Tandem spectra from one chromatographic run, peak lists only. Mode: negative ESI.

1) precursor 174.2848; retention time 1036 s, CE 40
78.9590 : 40
156.9461 : 100

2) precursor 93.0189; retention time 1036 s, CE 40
65.0395 : 100
73.0116 : 36
74.9907 : 75
76.9875 : 68

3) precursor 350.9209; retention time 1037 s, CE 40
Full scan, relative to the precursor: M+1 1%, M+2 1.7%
78.9590 : 23
156.9462 : 72
174.9567 : 100

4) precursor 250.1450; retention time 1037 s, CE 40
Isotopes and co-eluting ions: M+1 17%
78.9592 : 14
178.0509 : 8
179.0590 : 4
214.9268 : 4
216.8511 : 7
217.8495 : 3
218.1172 : 5
231.8748 : 11
232.8716 : 6
250.1453 : 100

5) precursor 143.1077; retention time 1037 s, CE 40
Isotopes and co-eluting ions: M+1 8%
73.3974 : 63
99.9261 : 100

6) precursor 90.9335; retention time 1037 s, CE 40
59.9671 : 6
74.9907 : 100
90.9336 : 12

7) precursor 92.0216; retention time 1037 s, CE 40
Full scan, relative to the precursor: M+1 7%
60.9665 : 6
74.9907 : 23
75.9902 : 100
75.9943 : 19
79.0250 : 6
92.0213 : 10

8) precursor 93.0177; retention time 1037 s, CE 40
65.0396 : 100
73.0113 : 40
74.9907 : 95
76.9876 : 62

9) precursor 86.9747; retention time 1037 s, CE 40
78.9590 : 100

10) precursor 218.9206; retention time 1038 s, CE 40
76.9799 : 7
78.9590 : 100
203.1441 : 8

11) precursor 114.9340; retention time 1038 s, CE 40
71.0503 : 9
97.9312 : 36
114.9342 : 100

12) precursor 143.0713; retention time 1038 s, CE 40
53.4724 : 89
58.0687 : 99
68.7146 : 89
79.1493 : 99
83.5886 : 95
94.4277 : 88
95.2358 : 92
106.3544 : 90
109.9718 : 100

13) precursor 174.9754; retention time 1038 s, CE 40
78.9590 : 43
156.9461 : 100

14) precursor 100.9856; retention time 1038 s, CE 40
56.5389 : 38
56.9958 : 100
57.1416 : 47
57.1451 : 41
76.0440 : 57
88.4799 : 40

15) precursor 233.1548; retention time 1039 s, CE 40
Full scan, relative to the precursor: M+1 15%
78.9591 : 8
233.1551 : 100

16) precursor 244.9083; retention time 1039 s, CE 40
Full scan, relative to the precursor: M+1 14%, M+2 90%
64.4465 : 4
83.2055 : 5
96.6872 : 5
180.9895 : 17
213.4278 : 5
244.9084 : 100

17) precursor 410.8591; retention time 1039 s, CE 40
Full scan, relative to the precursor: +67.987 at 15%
78.9591 : 49
107.8468 : 13
156.9460 : 92
174.9571 : 100
266.7111 : 13

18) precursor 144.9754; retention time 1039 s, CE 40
53.9617 : 100
54.6308 : 84
100.6111 : 78
119.5143 : 95

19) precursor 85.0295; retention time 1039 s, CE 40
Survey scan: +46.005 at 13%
53.1175 : 40
54.2739 : 45
65.8164 : 44
71.7702 : 43
85.0300 : 100

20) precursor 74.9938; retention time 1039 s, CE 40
59.9671 : 100
73.0292 : 6
74.9939 : 56

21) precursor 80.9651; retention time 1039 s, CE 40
78.0045 : 4
78.9590 : 40
80.9652 : 100

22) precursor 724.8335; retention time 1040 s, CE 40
78.9592 : 16
131.8429 : 16
156.9459 : 78
174.9565 : 100
194.8671 : 14
230.0742 : 19
337.8106 : 13
372.8981 : 51

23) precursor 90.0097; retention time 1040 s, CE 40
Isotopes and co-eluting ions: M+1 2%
90.0098 : 100

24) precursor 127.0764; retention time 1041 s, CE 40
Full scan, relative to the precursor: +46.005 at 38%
126.9055 : 100
127.0761 : 22

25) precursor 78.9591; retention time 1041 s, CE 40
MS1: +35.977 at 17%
78.9189 : 2
78.9591 : 100

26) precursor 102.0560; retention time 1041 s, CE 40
55.0495 : 83
76.8709 : 100
102.0562 : 94

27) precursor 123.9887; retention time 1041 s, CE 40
52.3236 : 86
53.4017 : 93
53.9349 : 98
55.2020 : 98
64.4587 : 98
104.9927 : 100

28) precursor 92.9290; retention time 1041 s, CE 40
65.0396 : 100
73.0115 : 32
74.9909 : 92
76.9876 : 57
92.9291 : 81

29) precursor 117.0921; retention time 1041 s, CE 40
99.9258 : 100

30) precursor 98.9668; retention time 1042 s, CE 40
50.9392 : 79
51.4648 : 84
53.6400 : 80
63.4477 : 100

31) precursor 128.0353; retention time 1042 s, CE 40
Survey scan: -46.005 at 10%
67.8943 : 85
72.8463 : 76
100.0151 : 100
128.0351 : 90

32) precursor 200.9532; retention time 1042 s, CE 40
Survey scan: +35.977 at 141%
51.9060 : 4
78.9591 : 14
89.9263 : 5
130.9263 : 7
156.9460 : 92
182.9427 : 5
200.9534 : 100

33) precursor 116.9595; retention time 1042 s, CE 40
99.9258 : 100

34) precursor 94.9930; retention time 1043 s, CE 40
76.9700 : 100
78.9590 : 12
94.9931 : 15

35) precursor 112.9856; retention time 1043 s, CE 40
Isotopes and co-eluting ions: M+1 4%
57.5952 : 15
59.7933 : 18
62.4166 : 14
68.9958 : 100
77.6214 : 16
100.4294 : 15
111.3175 : 16

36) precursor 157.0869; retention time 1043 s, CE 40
78.9590 : 100

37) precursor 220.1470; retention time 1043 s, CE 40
148.0530 : 7
205.1233 : 31
220.1476 : 100

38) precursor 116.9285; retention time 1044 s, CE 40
52.5537 : 9
53.7265 : 8
65.8009 : 9
69.9207 : 8
80.6662 : 8
81.3593 : 9
100.9259 : 100
102.4575 : 9
113.1842 : 8

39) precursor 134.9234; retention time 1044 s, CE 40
93.0343 : 65
107.0507 : 100

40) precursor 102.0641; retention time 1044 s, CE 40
50.7822 : 55
53.6412 : 54
84.5311 : 64
102.0640 : 100

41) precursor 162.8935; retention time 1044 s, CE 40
56.9955 : 9
60.9979 : 2
116.9211 : 8
122.9676 : 8
145.8909 : 8
147.0315 : 3
162.8936 : 100

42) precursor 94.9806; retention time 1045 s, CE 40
70.4765 : 6
77.9696 : 100
84.9796 : 6

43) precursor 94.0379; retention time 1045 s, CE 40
66.0348 : 7
66.0431 : 2
76.9699 : 8
94.0379 : 100

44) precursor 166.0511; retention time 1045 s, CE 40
79.9573 : 57
80.9652 : 4
136.0528 : 6
150.0090 : 5
166.0540 : 100

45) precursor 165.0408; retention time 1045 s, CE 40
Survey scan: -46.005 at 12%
74.9907 : 9
121.0295 : 19
149.0095 : 100
150.0323 : 4
165.0409 : 20

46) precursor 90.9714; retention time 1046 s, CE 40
59.9671 : 7
74.9908 : 100

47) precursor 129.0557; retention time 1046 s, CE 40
61.7047 : 100
70.2114 : 88
73.8901 : 79
75.9658 : 82

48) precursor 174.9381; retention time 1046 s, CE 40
78.9591 : 44
156.9462 : 100

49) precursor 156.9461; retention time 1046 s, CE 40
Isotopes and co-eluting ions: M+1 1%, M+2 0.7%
78.9591 : 100
156.9462 : 83

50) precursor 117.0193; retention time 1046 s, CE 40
99.9258 : 100

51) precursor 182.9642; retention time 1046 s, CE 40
90.9235 : 74
123.0090 : 84
153.0067 : 100

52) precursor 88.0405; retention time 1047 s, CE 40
58.2350 : 43
78.8438 : 51
80.9636 : 85
88.0402 : 100

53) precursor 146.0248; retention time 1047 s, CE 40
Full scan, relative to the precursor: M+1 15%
62.4908 : 18
71.8598 : 16
95.7879 : 18
146.0248 : 100

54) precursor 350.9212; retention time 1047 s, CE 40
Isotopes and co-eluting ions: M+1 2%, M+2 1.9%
78.9590 : 20
156.9461 : 77
174.9567 : 100

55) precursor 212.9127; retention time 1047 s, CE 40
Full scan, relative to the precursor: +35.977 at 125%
78.9590 : 100
212.9128 : 23

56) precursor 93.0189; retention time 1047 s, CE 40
65.0396 : 100
73.0114 : 36
74.9907 : 96
76.9876 : 47

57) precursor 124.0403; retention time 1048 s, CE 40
57.1951 : 41
64.4549 : 37
88.0019 : 38
112.3309 : 43
124.0405 : 100

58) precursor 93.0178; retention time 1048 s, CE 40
65.0396 : 100
73.0115 : 37
74.9907 : 76
76.9875 : 52

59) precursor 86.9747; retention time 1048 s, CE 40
78.9590 : 100

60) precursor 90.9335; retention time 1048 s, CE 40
59.9671 : 7
74.9907 : 100
90.9335 : 13

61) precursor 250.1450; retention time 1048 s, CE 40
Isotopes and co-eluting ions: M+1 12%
78.9590 : 17
178.0506 : 10
214.9250 : 2
216.8505 : 7
217.8475 : 3
218.1185 : 4
231.8741 : 12
232.8732 : 5
234.1132 : 3
250.1452 : 100

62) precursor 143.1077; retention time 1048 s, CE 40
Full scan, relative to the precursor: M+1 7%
98.4796 : 56
99.9256 : 100
106.8653 : 60

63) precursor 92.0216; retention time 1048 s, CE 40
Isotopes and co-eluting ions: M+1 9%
60.9668 : 7
74.9906 : 23
75.9902 : 100
75.9944 : 16
92.0213 : 6

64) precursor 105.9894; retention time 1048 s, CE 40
59.0160 : 61
59.9963 : 100
71.5145 : 47
76.6781 : 56
96.2099 : 56

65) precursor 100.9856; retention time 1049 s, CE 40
56.9956 : 100
59.0514 : 60
65.5183 : 80
87.2235 : 64
98.7219 : 76

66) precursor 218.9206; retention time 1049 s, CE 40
76.9797 : 8
78.9590 : 100

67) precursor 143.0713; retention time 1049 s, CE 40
56.9372 : 86
124.6341 : 79
137.6047 : 100

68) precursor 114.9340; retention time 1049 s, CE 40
60.0714 : 7
66.0134 : 7
71.0502 : 11
80.0158 : 7
97.9312 : 30
114.9341 : 100

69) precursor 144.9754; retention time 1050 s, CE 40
56.4247 : 100
83.9281 : 95

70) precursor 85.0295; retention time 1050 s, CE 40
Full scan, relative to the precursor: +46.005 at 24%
54.7550 : 55
85.0294 : 100

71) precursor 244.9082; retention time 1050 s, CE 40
127.8982 : 4
180.9894 : 11
188.9394 : 5
191.1899 : 4
244.9083 : 100

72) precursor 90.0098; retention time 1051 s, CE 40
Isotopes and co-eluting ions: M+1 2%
90.0098 : 100

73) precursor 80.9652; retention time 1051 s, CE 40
52.0090 : 3
78.9590 : 36
80.9653 : 100

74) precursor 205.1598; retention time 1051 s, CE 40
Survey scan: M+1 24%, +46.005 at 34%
125.9288 : 5
133.0668 : 4
183.9911 : 4
196.8943 : 7
205.1599 : 100

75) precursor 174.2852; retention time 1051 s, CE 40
78.9590 : 41
156.9461 : 100

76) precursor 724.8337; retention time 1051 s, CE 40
88.0039 : 12
156.9468 : 63
174.9567 : 100
189.0157 : 14
311.7897 : 13
336.8678 : 13
361.9169 : 13
372.8978 : 41
652.9494 : 11

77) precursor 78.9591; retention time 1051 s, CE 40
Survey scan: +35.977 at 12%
78.9190 : 2
78.9591 : 100

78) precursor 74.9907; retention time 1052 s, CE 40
59.9671 : 100
73.0294 : 6
74.9907 : 93
74.9941 : 59

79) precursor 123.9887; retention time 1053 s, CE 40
56.1715 : 92
59.0977 : 90
62.9635 : 100
106.9187 : 91
120.6275 : 96

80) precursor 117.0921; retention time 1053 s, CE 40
99.9258 : 100

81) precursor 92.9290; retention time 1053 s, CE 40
65.0396 : 100
73.0114 : 34
74.9907 : 98
76.9877 : 68
92.9288 : 78

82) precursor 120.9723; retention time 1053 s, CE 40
62.0244 : 13
93.0346 : 100
94.9930 : 41
96.9468 : 13

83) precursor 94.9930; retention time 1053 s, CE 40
76.9700 : 100
78.9590 : 10
94.9932 : 18

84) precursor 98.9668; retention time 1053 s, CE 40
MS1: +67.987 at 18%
59.3011 : 76
68.6503 : 75
69.4715 : 85
71.1084 : 72
81.2883 : 100

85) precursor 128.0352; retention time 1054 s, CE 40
73.0221 : 82
79.5976 : 100
97.7481 : 91
128.0352 : 87

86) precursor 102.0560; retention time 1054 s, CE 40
102.0563 : 100
102.0638 : 69

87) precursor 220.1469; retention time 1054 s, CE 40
148.0535 : 7
205.1236 : 33
205.1454 : 2
220.1470 : 100

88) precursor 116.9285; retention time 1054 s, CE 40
59.2625 : 8
61.1506 : 7
67.1103 : 9
67.5477 : 10
72.9846 : 9
85.0495 : 8
92.6597 : 8
100.9260 : 100
113.2052 : 8

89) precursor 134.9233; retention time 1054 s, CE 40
126.1125 : 100

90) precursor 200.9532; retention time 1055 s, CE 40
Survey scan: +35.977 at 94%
78.9592 : 13
156.9462 : 84
182.9424 : 6
200.9534 : 100

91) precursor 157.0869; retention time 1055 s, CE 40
78.9591 : 100

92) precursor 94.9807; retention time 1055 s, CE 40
57.0806 : 4
57.0842 : 4
71.4156 : 5
77.9696 : 100
90.6974 : 5

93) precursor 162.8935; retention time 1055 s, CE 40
56.9956 : 6
75.9886 : 3
89.0430 : 9
116.9209 : 10
122.9681 : 4
133.0664 : 3
141.0507 : 3
145.8906 : 7
148.0530 : 3
162.8937 : 100

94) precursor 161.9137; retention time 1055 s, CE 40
110.8836 : 4
115.9209 : 100
161.9133 : 16

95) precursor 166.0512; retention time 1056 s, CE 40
79.9574 : 53
80.9653 : 3
136.0535 : 5
150.0097 : 5
166.0541 : 100

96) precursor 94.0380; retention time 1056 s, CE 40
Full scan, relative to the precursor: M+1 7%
66.0349 : 6
66.0428 : 4
76.9701 : 9
94.0379 : 100

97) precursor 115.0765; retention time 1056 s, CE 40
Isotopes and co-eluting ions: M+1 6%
99.9256 : 100

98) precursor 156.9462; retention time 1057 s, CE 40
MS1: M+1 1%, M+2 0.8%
78.9591 : 100
156.9462 : 81

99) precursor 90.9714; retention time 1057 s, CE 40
59.9672 : 7
74.9908 : 100

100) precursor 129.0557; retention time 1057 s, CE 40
54.6276 : 90
59.8654 : 87
60.6743 : 86
70.7825 : 85
79.1494 : 91
89.5511 : 91
89.7305 : 82
94.5505 : 96
98.9395 : 100

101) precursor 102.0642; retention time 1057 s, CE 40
52.3973 : 68
65.9422 : 73
76.4380 : 69
97.6927 : 75
102.0643 : 100

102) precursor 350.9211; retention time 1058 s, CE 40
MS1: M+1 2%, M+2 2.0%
78.9591 : 23
156.9463 : 84
174.9568 : 100

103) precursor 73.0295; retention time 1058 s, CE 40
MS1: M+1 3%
72.1563 : 1
72.9932 : 1
73.0295 : 100

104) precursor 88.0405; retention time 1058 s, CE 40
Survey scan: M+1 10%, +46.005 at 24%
53.9249 : 43
71.9837 : 55
78.9591 : 83
80.9633 : 83
88.0405 : 100

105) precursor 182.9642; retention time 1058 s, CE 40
52.0340 : 41
90.9238 : 76
123.0090 : 87
126.0491 : 44
153.0068 : 100

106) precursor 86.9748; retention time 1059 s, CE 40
78.9591 : 100

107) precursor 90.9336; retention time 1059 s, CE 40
59.9671 : 5
74.9908 : 100
90.9336 : 12

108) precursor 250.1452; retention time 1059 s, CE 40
78.9590 : 17
178.0502 : 10
179.0594 : 3
214.9272 : 4
216.8511 : 6
218.1186 : 4
231.8750 : 11
232.8744 : 4
234.1139 : 2
250.1453 : 100

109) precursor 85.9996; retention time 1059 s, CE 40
50.2817 : 14
50.7994 : 14
85.9996 : 100

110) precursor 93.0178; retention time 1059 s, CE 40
65.0397 : 97
73.0115 : 41
74.9907 : 100
76.9875 : 68

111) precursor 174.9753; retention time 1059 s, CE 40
78.9591 : 44
156.9462 : 100

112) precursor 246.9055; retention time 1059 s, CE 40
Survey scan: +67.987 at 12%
56.8112 : 4
69.1324 : 5
110.3306 : 5
110.6247 : 4
246.9059 : 100

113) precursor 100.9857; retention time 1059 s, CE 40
50.2570 : 60
56.9956 : 100
77.0099 : 53
78.2437 : 68

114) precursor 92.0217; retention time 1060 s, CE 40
59.9670 : 10
74.9907 : 26
75.9902 : 100
75.9942 : 13
92.0214 : 14

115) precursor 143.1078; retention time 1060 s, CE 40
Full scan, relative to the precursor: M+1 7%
52.6622 : 91
55.7029 : 86
63.4158 : 100
83.5471 : 87
86.6674 : 90

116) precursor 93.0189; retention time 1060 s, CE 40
65.0396 : 100
73.0116 : 44
74.9910 : 90
76.9876 : 51

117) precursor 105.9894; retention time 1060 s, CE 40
51.0237 : 41
53.9148 : 44
59.9962 : 100
78.9590 : 51

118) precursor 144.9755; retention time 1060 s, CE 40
55.8787 : 100
89.0048 : 100

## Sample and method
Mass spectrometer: Thermo Q Exactive HF-X Orbitrap
Study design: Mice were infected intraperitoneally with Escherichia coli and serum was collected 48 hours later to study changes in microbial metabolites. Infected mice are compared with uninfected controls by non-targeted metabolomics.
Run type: pooled QC
Method: negative ion data-dependent MS/MS
Run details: chromatography: HILIC; SeQuant ZIC- pHILIC (150 x 2.1mm,5um); material: Blood (serum)
Title: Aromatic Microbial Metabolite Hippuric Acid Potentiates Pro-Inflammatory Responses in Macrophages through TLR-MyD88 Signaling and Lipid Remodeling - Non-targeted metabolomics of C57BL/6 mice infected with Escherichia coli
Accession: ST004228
